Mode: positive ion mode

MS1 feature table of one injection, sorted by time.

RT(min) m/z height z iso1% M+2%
13.25 241.883 2.5e1 - - -
13.25 128.955 1.3e1 - - -
13.27 115.964 2.7e1 - - -
13.27 178.994 1.4e1 - - -
13.29 223.990 1.9e1 - - -
13.29 142.990 1.6e1 - - -
13.29 101.075 1.5e1 - - -
13.29 284.906 1.3e1 - - -
13.30 140.997 3.1e1 - - -
13.30 125.971 1.3e1 - - -
13.31 491.271 4.6e1 - - -
13.31 270.095 1.8e1 - - -
13.31 366.379 1.3e1 - - -
13.32 335.265 1.5e1 - - -
13.33 158.963 2.6e1 - - -
13.33 540.196 1.7e1 - - -
13.34 145.956 1.5e1 - - -
13.34 435.250 3.0e1 - - -
13.34 243.888 2.4e1 - - -
13.35 137.963 1.5e1 - - -
13.35 492.278 1.3e1 - - -
13.36 182.963 3.6e1 - - -
13.36 302.980 2.5e1 - - -
13.36 141.957 2.3e1 - - -
13.38 491.154 2.4e1 - - -
13.38 537.184 2.1e1 - - -
13.39 447.247 6.3e1 - - -
13.39 113.017 2.5e1 - - -
13.40 505.251 4.2e1 - - -
13.40 158.967 2.4e1 - - -
13.40 290.617 1.6e1 2 54 -
13.41 113.967 2.0e1 - - -
13.42 140.996 3.3e1 - - -
13.42 144.986 1.6e1 - - -
13.43 353.264 1.8e1 - - -
13.43 335.261 1.4e1 - - -
13.44 353.270 1.8e1 - - -
13.44 313.267 1.5e1 - - -
13.45 290.611 2.1e1 - - -
13.45 447.253 6.1e1 1 33 -
13.45 483.270 3.1e1 - - -
13.45 158.965 3.1e1 - - -
13.45 165.988 1.9e1 - - -
13.46 539.198 4.2e1 - - -
13.47 184.989 5.9e1 - - -
13.48 466.275 2.1e1 - - -
13.48 101.073 1.8e1 - - -
13.49 270.098 2.8e1 - - -
13.49 241.884 1.7e1 - - -
13.50 473.268 3.6e1 - - -
13.51 505.259 3.6e1 - - -
13.51 639.128 1.4e1 - - -
13.52 113.966 1.7e1 - - -
13.52 443.345 1.4e1 - - -
13.53 140.960 1.4e1 - - -
13.54 540.199 1.5e1 - - -
13.55 140.997 3.9e1 - - -
13.56 223.987 1.9e1 - - -
13.56 142.990 1.9e1 - - -
13.57 100.013 1.8e1 - - -
13.57 245.888 1.3e1 - - -
13.58 112.518 3.2e1 - - -
13.58 158.964 2.4e1 - - -
13.58 304.974 1.4e1 - - -
13.60 100.010 1.6e1 - - -
13.61 448.259 2.4e1 - - -
13.62 141.981 3.1e1 - - -
13.62 243.886 4.1e1 - - -
13.67 473.268 6.2e1 - - -
13.67 435.250 1.3e1 - - -
13.69 492.270 2.7e1 - - -
13.70 505.253 7.0e1 - - -
13.71 101.071 2.2e1 - - -
13.71 142.987 1.5e1 - - -
13.72 639.125 2.1e1 - - -
13.72 113.962 2.0e1 - - -
13.73 302.979 5.0e1 - - -
13.73 112.515 3.3e1 - - -
13.73 271.099 2.1e1 - - -
13.75 290.611 3.5e1 - - -
13.75 336.327 2.9e1 - - -
13.75 484.284 1.6e1 - - -
13.75 578.191 1.6e1 - - -
13.76 417.240 5.3e1 - - -
13.76 466.268 5.1e1 - - -
13.76 100.011 1.8e1 - - -
13.77 111.520 6.1e1 - - -
13.77 448.251 3.8e1 - - -
13.77 340.358 2.3e1 - - -
13.77 223.990 2.1e1 - - -
13.77 291.603 1.4e1 - - -
13.78 143.962 4.5e1 - - -
13.78 141.986 3.3e1 - - -
13.79 483.270 5.8e1 - - -
13.79 304.974 1.7e1 - - -
13.80 336.322 4.5e1 - - -
13.80 302.982 4.2e1 - - -
13.80 145.960 1.9e1 - - -
13.82 182.966 3.6e1 - - -
13.82 524.381 1.6e1 - - -
13.83 154.974 1.9e1 - - -
13.83 165.992 2.5e1 - - -
13.83 113.961 1.3e1 - - -
13.84 447.247 6.8e1 - - -
13.85 112.515 2.6e1 - - -
13.86 115.967 2.8e1 - - -
13.86 142.987 2.4e1 - - -
13.86 223.994 2.1e1 - - -
13.86 100.010 1.7e1 - - -
13.89 263.238 2.5e1 - - -
13.89 141.979 4.7e1 - - -
13.89 399.316 1.7e1 - - -
13.89 408.369 1.6e1 - - -
13.90 491.163 1.5e1 - - -
13.91 115.965 3.9e1 - - -
13.91 186.978 3.6e1 - - -
13.91 145.957 3.3e1 - - -
13.92 101.068 1.8e1 - - -
13.93 140.997 4.0e1 - - -
13.93 223.988 1.8e1 - - -
13.94 241.888 2.0e1 - - -
13.94 184.988 6.1e1 - - -
13.95 117.965 1.3e1 - - -
13.97 145.952 2.1e1 - - -
13.98 182.961 3.3e1 - - -
13.99 111.521 5.9e1 - - -
14.00 101.507 1.6e1 - - -
14.00 184.985 6.6e1 - - -
14.00 113.966 1.5e1 - - -
14.02 186.976 3.6e1 - - -
14.02 241.881 2.3e1 - - -
14.02 144.982 1.6e1 - - -
14.03 158.963 1.7e1 - - -
14.04 112.518 3.6e1 - - -
14.04 337.273 3.2e1 - - -
14.04 245.886 2.2e1 - - -
14.05 243.885 5.0e1 - - -
14.07 165.994 1.6e1 - - -
14.08 271.092 2.0e1 - - -
14.10 263.235 1.9e1 - - -
14.11 186.975 3.1e1 - - -
14.11 114.014 1.5e1 - - -
14.12 337.270 2.5e1 - - -
14.12 165.991 2.1e1 - - -
14.12 138.983 1.9e1 - - -
14.12 449.264 1.4e1 - - -
14.13 100.012 2.3e1 - - -
14.13 443.341 1.3e1 - - -
14.15 541.176 4.9e1 - - -
14.15 117.961 1.5e1 - - -
14.16 141.982 4.7e1 - - -
14.16 352.325 4.9e1 - - -
14.16 639.111 1.9e1 - - -
14.16 658.514 1.3e1 - - -
14.17 578.196 1.4e1 - - -
14.18 312.261 3.5e1 - - -
14.18 290.608 2.7e1 - - -
14.18 112.520 2.5e1 - - -
14.18 746.565 1.7e1 - - -
14.19 332.139 1.8e1 - - -
14.20 337.148 5.7e1 - - -
14.20 483.272 4.1e1 - - -
14.20 965.540 2.2e1 1 55 -
14.21 309.099 1.7e1 - - -
14.21 110.019 1.7e1 - - -
14.22 291.611 1.9e1 - - -
14.22 521.233 1.6e1 - - -
14.22 145.952 1.5e1 - - -
14.22 506.259 3.3e1 - - -
14.22 467.268 2.9e1 - - -
14.22 101.074 2.4e1 - - -
14.22 536.186 1.9e1 - - -
14.22 702.528 1.5e1 - - -
14.22 263.231 1.3e1 - - -
14.23 290.615 3.5e1 - - -
14.23 685.120 2.4e1 - - -
14.23 165.989 1.6e1 - - -
14.24 483.267 4.6e1 - - -
14.24 641.114 1.6e1 - - -
14.25 271.098 4.6e1 - - -
14.25 542.188 2.5e1 - - -
14.25 521.214 1.5e1 - - -
14.26 482.409 1.8e1 - - -
14.26 142.993 1.8e1 - - -
14.26 1022.456 1.3e1 - - -
14.27 541.189 6.0e1 - - -
14.28 542.200 2.1e1 - - -
14.29 511.222 1.8e1 - - -
14.30 263.237 1.8e1 - - -
14.30 502.220 1.6e1 - - -
14.31 243.889 4.4e1 - - -
14.31 142.990 2.0e1 - - -
14.32 141.986 5.4e1 - - -
14.32 223.989 2.1e1 - - -
14.32 966.536 1.8e1 - - -
14.32 284.911 1.6e1 - - -
14.33 540.196 4.2e1 - - -
14.33 270.597 3.5e1 - - -
14.33 145.956 2.3e1 - - -
14.33 337.268 1.8e1 - - -
14.33 100.009 1.8e1 - - -
14.34 506.252 3.3e1 - - -
14.34 639.120 2.8e1 - - -
14.35 140.998 4.1e1 - - -
14.36 540.188 4.4e1 - - -
14.36 271.597 1.7e1 - - -
14.36 101.508 1.3e1 - - -
14.36 114.016 1.3e1 - - -
14.37 965.526 3.8e1 - - -
14.37 506.261 3.0e1 - - -
14.37 186.979 2.9e1 - - -
14.37 286.910 1.4e1 - - -
14.37 511.727 1.3e1 - - -
14.38 143.961 6.3e1 - - -
14.38 113.966 1.4e1 - - -
14.38 100.012 2.1e1 - - -
14.38 641.124 1.7e1 - - -
14.38 480.442 1.7e1 - - -
14.39 243.887 4.5e1 - - -
14.39 312.259 3.9e1 - - -
14.40 156.998 1.6e1 - - -
14.41 987.519 1.6e1 - - -
14.41 592.570 1.4e1 - - -
14.41 632.606 1.3e1 - - -
14.42 302.980 2.9e1 - - -
14.42 138.969 1.3e1 - - -
14.43 640.141 1.4e1 - - -
14.44 111.518 4.9e1 - - -
14.44 540.196 4.6e1 - - -
14.44 312.263 3.1e1 - - -
14.46 511.236 1.5e1 - - -
14.47 186.979 2.6e1 - - -
14.47 485.281 1.5e1 - - -
14.48 639.122 2.6e1 - - -
14.48 337.275 1.4e1 - - -
14.49 111.521 5.6e1 - - -
14.49 290.610 3.3e1 - - -
14.49 965.535 3.2e1 - - -
14.49 566.560 1.6e1 - - -
14.49 142.990 1.5e1 - - -
14.49 117.962 1.4e1 - - -
14.50 271.596 1.3e1 - - -
14.51 514.310 1.4e1 - - -
14.52 506.254 4.5e1 - - -
14.52 165.987 1.4e1 - - -
14.53 352.318 2.1e1 - - -
14.53 538.192 1.8e1 - - -
14.54 367.194 2.6e1 - - -
14.54 145.959 2.5e1 - - -
14.54 536.193 2.2e1 - - -
14.54 608.594 1.3e1 - - -
14.55 967.535 2.2e1 - - -
14.55 639.134 3.0e1 - - -
14.55 182.198 1.6e1 - - -
14.55 511.225 1.5e1 - - -
14.57 272.096 1.5e1 - - -
14.58 270.596 3.4e1 - - -
14.58 494.467 1.8e1 - - -
14.58 1019.439 1.3e1 - - -
14.59 542.195 3.4e1 - - -
14.59 314.280 3.2e1 - - -
14.60 506.246 4.2e1 - - -
14.60 142.995 2.2e1 - - -
14.60 338.343 1.5e1 - - -
14.60 576.528 1.4e1 - - -
14.60 480.458 1.3e1 - - -
14.60 521.228 1.8e1 - - -
14.61 243.887 5.3e1 - - -
14.61 144.979 2.0e1 - - -
14.62 608.621 1.3e1 - - -
14.62 101.008 1.3e1 - - -
14.63 640.127 1.6e1 - - -
14.63 182.187 1.4e1 - - -
14.64 182.963 3.3e1 - - -
14.64 145.953 2.3e1 - - -
14.64 158.969 1.5e1 - - -
14.64 417.235 1.4e1 - - -
14.65 184.988 6.3e1 - - -
14.65 485.281 2.1e1 - - -
14.65 223.990 2.0e1 - - -
14.66 270.600 4.1e1 - - -
14.66 639.130 3.3e1 - - -
14.66 510.498 1.4e1 - - -
14.66 110.016 2.0e1 - - -
14.67 502.220 3.1e1 - - -
14.67 947.518 2.3e1 - - -
14.67 388.144 2.1e1 - - -
14.67 566.556 1.9e1 - - -
14.68 512.717 1.3e1 - - -
14.69 290.610 5.5e1 - - -
14.69 1023.453 3.2e1 - - -
14.69 636.286 2.5e1 - - -
14.70 737.363 6.5e1 - - -
14.70 682.362 5.9e1 - - -
14.70 654.325 5.5e1 1 45 -
14.70 512.227 2.7e1 - - -
14.70 668.338 1.9e1 - - -
14.70 606.590 1.8e1 - - -
14.70 502.719 1.8e1 - - -
14.70 550.538 1.6e1 - - -
14.71 270.595 4.4e1 - - -
14.71 659.286 4.1e1 - - -
14.71 186.978 3.0e1 - - -
14.71 988.523 2.8e1 - - -
14.71 367.625 1.7e1 - - -
14.71 538.524 1.6e1 - - -
14.71 536.506 1.4e1 - - -
14.71 467.269 6.2e1 - - -
14.71 511.225 4.1e1 - - -
14.71 537.187 3.7e1 - - -
14.71 987.497 3.5e1 - - -
14.71 492.444 1.7e1 - - -
14.72 640.116 2.5e1 - - -
14.72 484.273 2.0e1 - - -
14.72 380.334 1.5e1 - - -
14.72 604.567 1.4e1 - - -
14.73 142.992 2.0e1 - - -
14.73 620.602 1.6e1 - - -
14.73 1043.414 1.5e1 - - -
14.73 781.338 1.4e1 - - -
14.73 144.984 1.3e1 - - -
14.74 1021.458 5.1e1 - - -
14.74 485.280 1.9e1 - - -
14.74 538.184 1.8e1 - - -
14.74 422.368 1.3e1 - - -
14.75 141.988 2.9e1 - - -
14.75 304.972 2.8e1 - - -
14.75 291.611 2.6e1 - - -
14.75 145.955 2.1e1 - - -
14.76 578.562 2.5e1 - - -
14.76 511.734 2.4e1 - - -
14.76 522.493 1.9e1 - - -
14.77 506.252 7.2e1 - - -
14.77 641.117 2.8e1 - - -
14.77 314.274 3.0e1 - - -
14.77 947.526 2.7e1 - - -
14.77 642.112 2.0e1 1 65 -
14.77 138.981 1.9e1 - - -
14.78 271.095 6.9e1 - - -
14.78 639.123 4.7e1 - - -
14.78 552.550 1.7e1 - - -
14.78 291.118 1.4e1 - - -
14.78 1123.389 1.2e1 - - -
14.79 578.191 3.9e1 - - -
14.79 521.222 3.2e1 - - -
14.79 512.728 1.7e1 - - -
14.79 564.534 1.5e1 - - -
14.79 534.492 1.4e1 - - -
14.79 514.311 1.3e1 - - -
14.79 158.969 1.3e1 - - -
14.80 145.959 2.8e1 - - -
14.80 536.182 2.6e1 - - -
14.80 580.581 2.2e1 - - -
14.80 582.591 2.0e1 - - -
14.80 968.543 1.9e1 - - -
14.80 550.531 1.7e1 - - -
14.80 707.114 1.3e1 - - -
14.81 987.502 4.3e1 - - -
14.81 685.118 4.3e1 - - -
14.81 272.096 1.9e1 - - -
14.81 494.456 1.7e1 - - -
14.81 110.019 1.5e1 - - -
14.81 506.477 1.5e1 - - -
14.81 493.206 1.5e1 - - -
14.82 1021.445 4.5e1 - - -
14.82 715.204 1.6e1 - - -
14.82 484.264 1.5e1 - - -
14.83 314.273 2.4e1 - - -
14.83 271.599 2.0e1 - - -
14.83 518.469 1.8e1 - - -
14.83 511.726 1.6e1 - - -
14.84 302.982 4.2e1 - - -
14.84 538.531 2.0e1 - - -
14.85 485.282 2.2e1 - - -
14.85 478.446 1.4e1 - - -
14.86 566.551 1.8e1 - - -
14.86 502.714 1.5e1 - - -
14.87 270.598 3.9e1 - - -
14.87 578.553 2.1e1 - - -
14.88 512.233 1.6e1 - - -
14.88 449.259 4.4e1 - - -
14.88 1023.445 4.1e1 - - -
14.89 243.888 6.9e1 - - -
14.89 290.605 4.0e1 - - -
14.89 537.195 3.9e1 - - -
14.89 510.489 2.5e1 - - -
14.89 582.603 2.3e1 - - -
14.89 110.022 1.8e1 - - -
14.91 314.277 3.5e1 - - -
14.91 284.913 3.1e1 - - -
14.91 453.786 1.8e1 - - -
14.92 494.470 2.1e1 - - -
14.92 269.096 1.3e1 - - -
14.93 290.611 2.9e1 - - -
14.93 115.963 2.9e1 - - -
14.93 966.532 2.0e1 - - -
14.93 604.563 2.2e1 - - -
14.93 602.558 2.2e1 - - -
14.93 686.124 2.0e1 - - -
14.94 241.891 1.6e1 - - -
